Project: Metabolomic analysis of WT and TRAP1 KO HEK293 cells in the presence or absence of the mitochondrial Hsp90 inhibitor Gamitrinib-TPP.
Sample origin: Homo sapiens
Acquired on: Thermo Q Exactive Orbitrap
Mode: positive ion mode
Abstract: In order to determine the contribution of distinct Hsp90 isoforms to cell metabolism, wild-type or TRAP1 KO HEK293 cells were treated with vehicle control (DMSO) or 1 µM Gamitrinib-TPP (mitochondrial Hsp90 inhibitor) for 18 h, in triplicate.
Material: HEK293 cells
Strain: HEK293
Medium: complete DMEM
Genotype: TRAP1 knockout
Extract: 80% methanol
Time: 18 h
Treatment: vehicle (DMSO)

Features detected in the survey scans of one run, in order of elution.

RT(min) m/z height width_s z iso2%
11.11 610.184 1.6e4 19 - -
11.13 342.073 2.2e5 11 1 -
11.13 206.077 9.1e4 30 - -
11.13 345.127 6.7e4 14 - -
11.13 435.085 4.3e4 14 - -
11.13 150.076 3.5e4 11 - -
11.13 363.187 3.4e4 9 - -
11.13 365.137 2.9e4 13 - -
11.13 202.123 2.2e4 18 - -
11.13 204.134 2.0e4 13 - -
11.13 364.054 1.5e4 6 - -
11.13 125.083 1.5e4 6 - -
11.15 266.123 1.1e5 14 - -
11.15 480.118 3.3e4 10 - -
11.15 167.082 2.6e4 25 - -
11.15 151.087 2.4e4 24 - -
11.15 141.102 1.9e4 16 - -
11.15 389.178 1.9e4 11 - -
11.15 123.100 1.9e4 16 - -
11.15 202.090 1.9e4 11 - -
11.15 193.143 1.6e4 9 - -
11.15 164.071 1.5e4 10 - -
11.17 249.096 8.0e4 13 - -
11.17 241.049 6.8e4 30 - -
11.17 260.027 3.9e4 11 - -
11.17 361.101 2.6e4 11 - -
11.17 248.160 2.5e4 14 - -
11.17 318.065 2.5e4 16 - -
11.17 168.123 2.2e4 20 - -
11.17 290.065 1.8e4 18 - -
11.17 109.076 1.4e4 14 - -
11.19 238.045 9.4e4 13 - -
11.19 323.145 6.5e4 14 - -
11.19 165.988 6.2e4 11 - -
11.19 316.043 4.1e4 11 - -
11.19 138.055 4.0e4 34 - -
11.19 146.019 2.4e4 18 - -
11.19 267.928 2.2e4 8 - -
11.19 130.123 1.9e4 11 - -
11.19 378.116 1.8e4 6 - -
11.19 289.006 1.7e4 6 - -
11.19 290.269 1.7e4 16 - -
11.19 171.138 1.6e4 18 - -
11.19 183.975 1.6e4 8 - -
11.19 349.975 1.6e4 5 - -
11.21 294.062 1.9e5 11 - -
11.21 207.972 1.0e5 11 - -
11.21 277.038 9.8e4 9 - -
11.21 88.039 9.7e4 15 - -
11.21 184.027 3.8e4 11 - -
11.21 209.970 3.8e4 13 - -
11.21 473.120 3.3e4 10 - -
11.21 334.996 2.9e4 9 - -
11.21 261.121 2.2e4 20 - -
11.23 282.056 1.5e5 10 - -
11.23 331.964 5.5e4 11 - -
11.23 106.046 4.3e4 24 - -
11.23 236.113 4.1e4 33 - -
11.23 98.060 3.8e4 26 - -
11.23 267.024 3.4e4 10 - -
11.23 332.038 3.0e4 8 - -
11.23 220.067 3.0e4 8 - -
11.23 223.946 2.5e4 10 - -
11.23 265.931 2.2e4 11 - -
11.23 271.998 2.0e4 8 - -
11.23 133.086 1.7e4 16 - -
11.23 193.002 1.7e4 10 - -
11.26 276.048 2.5e5 9 1 -
11.26 310.057 7.8e4 10 - -
11.26 245.042 4.5e4 13 - -
11.26 227.061 3.1e4 24 - -
11.26 241.029 2.9e4 8 - -
11.26 143.082 2.6e4 19 - -
11.26 178.123 2.3e4 20 - -
11.26 340.015 2.1e4 6 - -
11.26 118.050 1.6e4 9 - -
11.26 298.030 1.6e4 6 - -
11.26 97.028 1.5e4 8 - -
11.28 214.059 1.3e5 11 - -
11.28 270.064 1.3e5 15 - -
11.28 280.139 6.5e4 14 - -
11.28 139.027 6.2e4 20 - -
11.28 104.992 5.5e4 22 - -
11.28 128.953 4.6e4 6 - -
11.28 370.052 4.3e4 10 - -
11.28 246.156 4.1e4 15 - -
11.28 312.067 3.8e4 6 - -
11.28 381.079 3.7e4 13 - -
11.28 253.111 3.3e4 9 - -
11.28 135.102 2.9e4 26 - -
11.28 330.129 2.9e4 7 - -
11.28 213.016 2.2e4 14 - -
11.28 289.078 2.2e4 8 - -
11.28 360.138 2.1e4 8 - -
11.28 351.212 2.0e4 5 - -
11.28 204.123 1.9e4 21 - -
11.30 374.036 1.2e5 7 - -
11.30 333.080 5.7e4 5 - -
11.30 164.092 4.8e4 13 - -
11.30 393.298 4.3e4 21 - -
